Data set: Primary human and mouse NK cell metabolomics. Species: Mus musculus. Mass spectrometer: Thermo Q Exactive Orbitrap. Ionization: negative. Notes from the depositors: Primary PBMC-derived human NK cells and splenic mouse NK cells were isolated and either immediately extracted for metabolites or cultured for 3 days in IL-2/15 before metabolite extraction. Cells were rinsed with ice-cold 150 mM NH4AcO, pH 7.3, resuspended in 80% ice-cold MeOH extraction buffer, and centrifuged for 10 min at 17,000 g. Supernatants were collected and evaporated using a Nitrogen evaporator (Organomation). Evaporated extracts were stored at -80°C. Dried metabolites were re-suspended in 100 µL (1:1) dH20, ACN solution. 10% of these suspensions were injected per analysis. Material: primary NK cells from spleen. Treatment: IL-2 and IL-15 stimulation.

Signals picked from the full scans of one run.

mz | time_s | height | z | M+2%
414.845 | 1256 | 1.5e4 | - | -
249.150 | 1256 | 9.9e3 | - | -
123.946 | 1256 | 7.8e3 | - | -
122.025 | 1256 | 7.4e3 | - | -
197.020 | 1256 | 5.1e3 | - | -
330.860 | 1256 | 5.1e3 | - | -
122.967 | 1256 | 5.0e3 | - | -
238.128 | 1256 | 5.0e3 | - | -
242.221 | 1259 | 1.0e4 | - | -
261.135 | 1259 | 1.0e4 | - | -
160.964 | 1259 | 5.2e3 | - | -
299.114 | 1259 | 4.1e3 | - | -
181.087 | 1261 | 8.5e3 | - | -
167.023 | 1261 | 8.2e3 | - | -
74.990 | 1261 | 5.2e3 | - | -
168.948 | 1261 | 5.0e3 | - | -
74.993 | 1264 | 3.6e4 | - | -
232.937 | 1264 | 1.6e4 | - | -
357.192 | 1264 | 1.0e4 | - | -
145.978 | 1264 | 8.1e3 | - | -
271.155 | 1264 | 5.0e3 | - | -
99.044 | 1266 | 1.5e4 | - | -
328.156 | 1266 | 6.5e3 | - | -
162.076 | 1266 | 6.0e3 | - | -
388.892 | 1266 | 5.7e3 | - | -
194.082 | 1266 | 5.6e3 | - | -
543.524 | 1266 | 5.5e3 | - | -
74.032 | 1266 | 4.8e3 | - | -
450.021 | 1268 | 1.2e4 | - | -
408.837 | 1268 | 7.0e3 | - | -
556.996 | 1268 | 6.2e3 | - | -
242.104 | 1268 | 5.4e3 | - | -
288.071 | 1268 | 5.2e3 | - | -
139.039 | 1268 | 5.2e3 | - | -
100.003 | 1271 | 1.2e4 | - | -
208.098 | 1271 | 6.9e3 | - | -
317.197 | 1271 | 5.9e3 | - | -
158.908 | 1271 | 5.4e3 | - | -
288.895 | 1271 | 4.6e3 | - | -
644.538 | 1273 | 7.6e3 | - | -
206.075 | 1273 | 7.4e3 | - | -
122.026 | 1273 | 5.8e3 | - | -
168.066 | 1273 | 5.6e3 | - | -
200.092 | 1273 | 4.9e3 | - | -
653.049 | 1276 | 1.1e4 | - | -
247.082 | 1276 | 7.6e3 | - | -
305.161 | 1276 | 7.4e3 | - | -
94.954 | 1276 | 5.5e3 | - | -
129.030 | 1276 | 5.5e3 | - | -
319.140 | 1276 | 5.3e3 | - | -
285.207 | 1276 | 5.2e3 | - | -
133.065 | 1279 | 6.7e3 | - | -
89.060 | 1279 | 5.3e3 | - | -
526.848 | 1279 | 5.1e3 | - | -
433.999 | 1281 | 9.4e3 | - | -
297.047 | 1281 | 8.5e3 | - | -
125.096 | 1281 | 7.5e3 | - | -
283.119 | 1281 | 6.9e3 | - | -
372.877 | 1283 | 6.3e3 | - | -
200.933 | 1283 | 5.4e3 | - | -
319.177 | 1283 | 4.8e3 | - | -
330.922 | 1286 | 9.3e3 | - | -
636.024 | 1286 | 8.7e3 | - | -
123.901 | 1286 | 7.5e3 | - | -
180.066 | 1286 | 7.3e3 | - | -
158.090 | 1286 | 6.8e3 | - | -
186.158 | 1286 | 6.1e3 | - | -
156.939 | 1286 | 4.8e3 | - | -
373.187 | 1289 | 8.6e3 | - | -
370.893 | 1289 | 6.8e3 | - | -
155.959 | 1289 | 6.2e3 | - | -
149.024 | 1289 | 5.8e3 | - | -
684.047 | 1289 | 5.1e3 | - | -
405.213 | 1289 | 4.6e3 | - | -
101.056 | 1291 | 1.4e4 | - | -
100.003 | 1291 | 1.0e4 | - | -
215.056 | 1291 | 7.9e3 | - | -
234.158 | 1291 | 7.0e3 | - | -
196.097 | 1291 | 5.9e3 | - | -
122.025 | 1291 | 5.2e3 | - | -
276.927 | 1293 | 9.2e3 | - | -
345.156 | 1293 | 4.3e3 | - | -
94.976 | 1296 | 1.1e4 | - | -
247.155 | 1296 | 6.1e3 | - | -
488.877 | 1296 | 5.7e3 | - | -
182.955 | 1298 | 2.2e4 | - | -
174.967 | 1298 | 1.1e4 | - | -
252.945 | 1298 | 9.5e3 | - | -
93.018 | 1298 | 9.3e3 | - | -
484.880 | 1298 | 7.9e3 | - | -
279.109 | 1298 | 5.2e3 | - | -
177.040 | 1301 | 1.1e4 | - | -
101.010 | 1301 | 6.9e3 | - | -
448.871 | 1301 | 6.6e3 | - | -
308.143 | 1301 | 6.0e3 | - | -
227.019 | 1301 | 4.3e3 | - | -
204.954 | 1303 | 8.1e3 | - | -
146.045 | 1303 | 7.1e3 | - | -
197.118 | 1303 | 5.8e3 | - | -
331.000 | 1303 | 5.0e3 | - | -
189.040 | 1305 | 8.5e3 | - | -
153.066 | 1305 | 8.3e3 | - | -
170.090 | 1305 | 5.5e3 | - | -
269.140 | 1308 | 8.9e3 | - | -
76.990 | 1308 | 7.8e3 | - | -
348.871 | 1308 | 7.6e3 | - | -
513.024 | 1308 | 7.4e3 | - | -
163.024 | 1308 | 6.0e3 | - | -
154.050 | 1308 | 6.0e3 | - | -
145.000 | 1308 | 5.4e3 | - | -
393.863 | 1311 | 7.5e3 | - | -
122.997 | 1311 | 7.3e3 | - | -
317.124 | 1311 | 6.2e3 | - | -
102.019 | 1311 | 6.0e3 | - | -
236.105 | 1311 | 5.2e3 | - | -
684.050 | 1311 | 5.1e3 | - | -
192.059 | 1313 | 9.3e3 | - | -
164.954 | 1313 | 7.3e3 | - | -
317.197 | 1313 | 5.6e3 | - | -
92.042 | 1313 | 5.0e3 | - | -
281.249 | 1315 | 8.7e3 | - | -
391.198 | 1315 | 7.5e3 | - | -
330.860 | 1315 | 6.7e3 | - | -
75.994 | 1315 | 6.3e3 | - | -
331.140 | 1315 | 6.1e3 | - | -
183.138 | 1315 | 5.7e3 | - | -
174.974 | 1315 | 4.5e3 | - | -
260.122 | 1318 | 7.9e3 | - | -
257.240 | 1318 | 7.4e3 | - | -
122.025 | 1318 | 6.5e3 | - | -
133.013 | 1318 | 5.9e3 | - | -
222.941 | 1318 | 5.4e3 | - | -
184.984 | 1318 | 5.0e3 | - | -
224.092 | 1318 | 4.7e3 | - | -
270.893 | 1320 | 7.7e3 | - | -
636.022 | 1320 | 7.5e3 | - | -
345.155 | 1320 | 7.0e3 | - | -
200.941 | 1320 | 5.3e3 | - | -
143.034 | 1323 | 2.9e4 | - | -
154.971 | 1323 | 2.3e4 | - | -
197.020 | 1323 | 6.6e3 | - | -
313.166 | 1323 | 6.2e3 | - | -
372.877 | 1323 | 5.5e3 | - | -
271.192 | 1323 | 4.8e3 | - | -
114.055 | 1323 | 4.7e3 | - | -
123.946 | 1325 | 8.4e3 | - | -
200.933 | 1325 | 4.7e3 | - | -
382.207 | 1328 | 8.5e3 | - | -
72.969 | 1328 | 4.9e3 | - | -
350.895 | 1328 | 4.3e3 | - | -
178.951 | 1330 | 2.5e4 | - | -
194.952 | 1330 | 1.9e4 | - | -
99.002 | 1330 | 1.7e4 | - | -
101.056 | 1330 | 1.5e4 | - | -
114.951 | 1330 | 9.0e3 | - | -
247.155 | 1330 | 8.2e3 | - | -
222.915 | 1330 | 7.4e3 | - | -
128.071 | 1330 | 6.9e3 | - | -
94.008 | 1330 | 6.5e3 | - | -
329.160 | 1330 | 6.4e3 | - | -
175.097 | 1330 | 4.9e3 | - | -
257.176 | 1330 | 4.8e3 | - | -
264.161 | 1332 | 9.2e3 | - | -
335.171 | 1332 | 7.5e3 | - | -
212.950 | 1332 | 6.9e3 | - | -
328.156 | 1332 | 6.7e3 | - | -
144.074 | 1332 | 6.4e3 | - | -
156.939 | 1332 | 6.1e3 | - | -
308.144 | 1332 | 5.4e3 | - | -
283.119 | 1332 | 5.2e3 | - | -
254.104 | 1332 | 5.2e3 | - | -
331.000 | 1332 | 4.7e3 | - | -
198.077 | 1332 | 4.7e3 | - | -
168.961 | 1335 | 9.9e3 | - | -
408.838 | 1335 | 6.7e3 | - | -
318.164 | 1335 | 5.6e3 | - | -
214.926 | 1335 | 5.3e3 | - | -
100.003 | 1337 | 8.7e3 | - | -
76.990 | 1337 | 7.0e3 | - | -
145.978 | 1337 | 6.2e3 | - | -
287.150 | 1337 | 6.2e3 | - | -
244.127 | 1337 | 5.4e3 | - | -
297.047 | 1340 | 7.4e3 | - | -
156.012 | 1340 | 6.8e3 | - | -
260.122 | 1340 | 6.7e3 | - | -
476.845 | 1340 | 5.9e3 | - | -
214.189 | 1340 | 5.4e3 | - | -
178.962 | 1340 | 4.5e3 | - | -
232.949 | 1342 | 1.0e4 | - | -
133.065 | 1342 | 6.0e3 | - | -
166.014 | 1342 | 5.8e3 | - | -
163.076 | 1342 | 5.4e3 | - | -
240.143 | 1342 | 5.0e3 | - | -
297.244 | 1342 | 5.0e3 | - | -
224.093 | 1342 | 5.0e3 | - | -
492.872 | 1342 | 4.2e3 | - | -
152.056 | 1344 | 6.0e3 | - | -
288.071 | 1344 | 5.9e3 | - | -
99.044 | 1346 | 1.4e4 | - | -
193.071 | 1346 | 6.4e3 | - | -
575.026 | 1346 | 4.7e3 | - | -
232.925 | 1349 | 7.3e3 | - | -
114.055 | 1349 | 6.1e3 | - | -
75.994 | 1349 | 5.7e3 | - | -
292.917 | 1349 | 4.7e3 | - | -
204.087 | 1349 | 4.6e3 | - | -
238.128 | 1349 | 4.5e3 | - | -
74.993 | 1352 | 3.1e4 | - | -
182.955 | 1352 | 2.2e4 | - | -
100.003 | 1352 | 8.8e3 | - | -
168.066 | 1352 | 6.9e3 | - | -
283.155 | 1352 | 6.8e3 | - | -
96.996 | 1352 | 6.7e3 | - | -
301.129 | 1352 | 6.4e3 | - | -
125.096 | 1352 | 5.9e3 | - | -
153.066 | 1352 | 5.5e3 | - | -
167.107 | 1352 | 4.6e3 | - | -
87.019 | 1354 | 1.0e4 | - | -
170.101 | 1354 | 6.0e3 | - | -
186.085 | 1354 | 5.1e3 | - | -
122.025 | 1357 | 8.8e3 | - | -
348.871 | 1357 | 6.8e3 | - | -
131.012 | 1357 | 5.8e3 | - | -
394.860 | 1357 | 4.8e3 | - | -
215.056 | 1359 | 7.7e3 | - | -
112.960 | 1359 | 5.8e3 | - | -
146.045 | 1359 | 4.7e3 | - | -
168.029 | 1359 | 4.5e3 | - | -
430.818 | 1362 | 6.1e3 | - | -
133.017 | 1362 | 5.7e3 | - | -
102.066 | 1362 | 4.4e3 | - | -
556.996 | 1364 | 5.5e3 | - | -
151.076 | 1364 | 5.2e3 | - | -
329.234 | 1364 | 4.9e3 | - | -
408.838 | 1367 | 7.1e3 | - | -
93.018 | 1367 | 5.9e3 | - | -
156.939 | 1369 | 5.3e3 | - | -
259.083 | 1369 | 4.9e3 | - | -
118.957 | 1369 | 4.5e3 | - | -
204.954 | 1371 | 4.7e3 | - | -
372.877 | 1374 | 5.7e3 | - | -
370.852 | 1374 | 5.5e3 | - | -
139.022 | 1374 | 5.0e3 | - | -
288.895 | 1374 | 4.8e3 | - | -
101.034 | 1376 | 4.8e3 | - | -
200.941 | 1379 | 6.4e3 | - | -
197.118 | 1379 | 4.4e3 | - | -
246.930 | 1379 | 4.3e3 | - | -
268.071 | 1381 | 8.1e3 | - | -
222.915 | 1381 | 6.0e3 | - | -
74.032 | 1381 | 4.2e3 | - | -
92.042 | 1389 | 7.9e3 | - | -
143.034 | 1391 | 3.5e4 | - | -
226.181 | 1391 | 2.3e4 | - | -
170.118 | 1391 | 2.0e4 | - | -
373.169 | 1391 | 1.9e4 | - | -
305.216 | 1391 | 1.6e4 | - | -
294.135 | 1391 | 1.5e4 | - | -
335.165 | 1391 | 1.3e4 | - | -
312.161 | 1391 | 1.2e4 | - | -
188.939 | 1391 | 1.1e4 | - | -
378.046 | 1391 | 7.9e3 | - | -
234.150 | 1393 | 2.0e4 | - | -
101.056 | 1393 | 1.7e4 | - | -
197.129 | 1393 | 1.2e4 | - | -
207.012 | 1393 | 1.2e4 | - | -
485.134 | 1393 | 1.2e4 | - | -
236.105 | 1393 | 9.7e3 | - | -
236.166 | 1393 | 9.6e3 | - | -
499.150 | 1393 | 9.3e3 | - | -
298.145 | 1393 | 8.4e3 | - | -
168.066 | 1393 | 6.8e3 | - | -
162.960 | 1393 | 6.6e3 | - | -
387.185 | 1395 | 2.6e4 | - | -
182.955 | 1395 | 2.6e4 | - | -
299.259 | 1395 | 1.4e4 | - | -
291.200 | 1395 | 1.3e4 | - | -
270.252 | 1395 | 1.2e4 | - | -
281.151 | 1395 | 1.2e4 | - | -
359.154 | 1395 | 1.0e4 | - | -
235.182 | 1398 | 3.5e4 | - | -
292.192 | 1398 | 2.4e4 | - | -
211.145 | 1398 | 2.1e4 | - | -
194.082 | 1398 | 2.1e4 | - | -
371.161 | 1398 | 1.8e4 | - | -
100.003 | 1398 | 1.6e4 | - | -
313.931 | 1398 | 1.5e4 | - | -
275.092 | 1398 | 1.4e4 | - | -
199.007 | 1398 | 1.4e4 | - | -
296.129 | 1398 | 1.2e4 | - | -
403.325 | 1398 | 1.2e4 | - | -
183.139 | 1398 | 1.0e4 | - | -
249.150 | 1398 | 1.0e4 | - | -
402.192 | 1398 | 1.0e4 | - | -
266.151 | 1398 | 8.9e3 | - | -
97.065 | 1398 | 7.8e3 | - | -
529.015 | 1398 | 7.6e3 | - | -
245.103 | 1398 | 6.6e3 | - | -
148.952 | 1400 | 3.2e4 | - | -
331.268 | 1400 | 2.6e4 | - | -
191.071 | 1400 | 2.0e4 | - | -
636.023 | 1400 | 1.9e4 | - | -
101.063 | 1400 | 1.7e4 | - | -
176.071 | 1400 | 1.6e4 | - | -
336.327 | 1400 | 1.3e4 | - | -
200.092 | 1400 | 1.1e4 | - | -
293.160 | 1400 | 1.1e4 | - | -
223.134 | 1400 | 9.8e3 | - | -
139.022 | 1400 | 8.8e3 | - | -
197.154 | 1400 | 8.0e3 | - | -
114.935 | 1403 | 2.7e4 | - | -
605.023 | 1403 | 2.2e4 | - | -
101.063 | 1403 | 2.1e4 | - | -
90.009 | 1403 | 2.1e4 | - | -
191.107 | 1403 | 1.5e4 | - | -
275.114 | 1403 | 1.1e4 | - | -
167.071 | 1403 | 8.8e3 | - | -
122.060 | 1403 | 7.7e3 | - | -
163.112 | 1405 | 3.0e4 | - | -
99.009 | 1405 | 2.4e4 | - | -
613.536 | 1405 | 1.9e4 | - | -
492.871 | 1405 | 1.3e4 | - | -
490.874 | 1405 | 1.2e4 | - | -
88.003 | 1405 | 1.0e4 | - | -
89.025 | 1405 | 8.8e3 | - | -
191.092 | 1405 | 8.6e3 | - | -
112.022 | 1405 | 8.5e3 | - | -
139.039 | 1405 | 6.5e3 | - | -
183.081 | 1407 | 2.3e4 | - | -
310.902 | 1407 | 1.9e4 | - | -
213.012 | 1407 | 1.4e4 | - | -
112.040 | 1407 | 1.2e4 | - | -
163.076 | 1407 | 1.2e4 | - | -
297.048 | 1407 | 1.1e4 | - | -
121.040 | 1407 | 9.8e3 | - | -
210.931 | 1407 | 9.0e3 | - | -
158.090 | 1407 | 8.8e3 | - | -
407.266 | 1407 | 8.7e3 | - | -
92.024 | 1407 | 7.3e3 | - | -
220.179 | 1410 | 1.5e4 | - | -
210.913 | 1410 | 1.5e4 | - | -
307.140 | 1410 | 1.5e4 | - | -
186.998 | 1410 | 1.3e4 | - | -
153.055 | 1410 | 9.8e3 | - | -
102.019 | 1410 | 8.9e3 | - | -
95.985 | 1412 | 2.4e4 | - | -
196.097 | 1412 | 1.3e4 | - | -
129.019 | 1412 | 1.2e4 | - | -
182.931 | 1414 | 1.7e4 | - | -
123.901 | 1414 | 1.4e4 | - | -
512.523 | 1414 | 1.4e4 | - | -
170.101 | 1414 | 1.3e4 | - | -
247.119 | 1414 | 1.1e4 | - | -
273.883 | 1414 | 1.0e4 | - | -
101.010 | 1414 | 9.2e3 | - | -
195.905 | 1417 | 2.1e4 | - | -
133.086 | 1417 | 1.9e4 | - | -
481.022 | 1417 | 1.8e4 | - | -
128.071 | 1417 | 1.4e4 | - | -
146.053 | 1417 | 9.6e3 | - | -
214.189 | 1417 | 8.4e3 | - | -
287.150 | 1417 | 7.9e3 | - | -
101.056 | 1419 | 2.5e4 | - | -
98.978 | 1419 | 1.1e4 | - | -
100.039 | 1419 | 1.1e4 | - | -
419.187 | 1419 | 8.9e3 | - | -
194.940 | 1422 | 3.0e4 | - | -
208.934 | 1422 | 2.0e4 | - | -
644.538 | 1422 | 1.6e4 | - | -
199.007 | 1422 | 1.2e4 | - | -
691.157 | 1422 | 1.2e4 | - | -
181.086 | 1422 | 1.0e4 | - | -
251.165 | 1422 | 8.6e3 | - | -
494.996 | 1424 | 2.9e4 | - | -
312.973 | 1424 | 2.9e4 | - | -
174.954 | 1424 | 2.8e4 | - | -
147.066 | 1424 | 1.6e4 | - | -
358.881 | 1424 | 1.5e4 | - | -
203.128 | 1427 | 1.7e4 | - | -
433.999 | 1427 | 1.2e4 | - | -
186.157 | 1427 | 1.0e4 | - | -
337.907 | 1427 | 1.0e4 | - | -
215.056 | 1427 | 9.8e3 | - | -
543.022 | 1429 | 3.3e4 | - | -
112.960 | 1429 | 1.8e4 | - | -
212.093 | 1429 | 1.2e4 | - | -
470.009 | 1429 | 1.0e4 | - | -
91.077 | 1432 | 1.7e4 | - | -
249.971 | 1432 | 1.5e4 | - | -
275.093 | 1432 | 1.4e4 | - | -
234.158 | 1432 | 1.4e4 | - | -
93.018 | 1432 | 1.2e4 | - | -
183.030 | 1434 | 2.0e4 | - | -
124.001 | 1434 | 1.5e4 | - | -
111.044 | 1434 | 1.4e4 | - | -
240.088 | 1436 | 1.5e4 | - | -
166.014 | 1436 | 1.1e4 | - | -
189.076 | 1436 | 9.7e3 | - | -
101.056 | 1439 | 2.5e4 | - | -
317.197 | 1439 | 1.4e4 | - | -
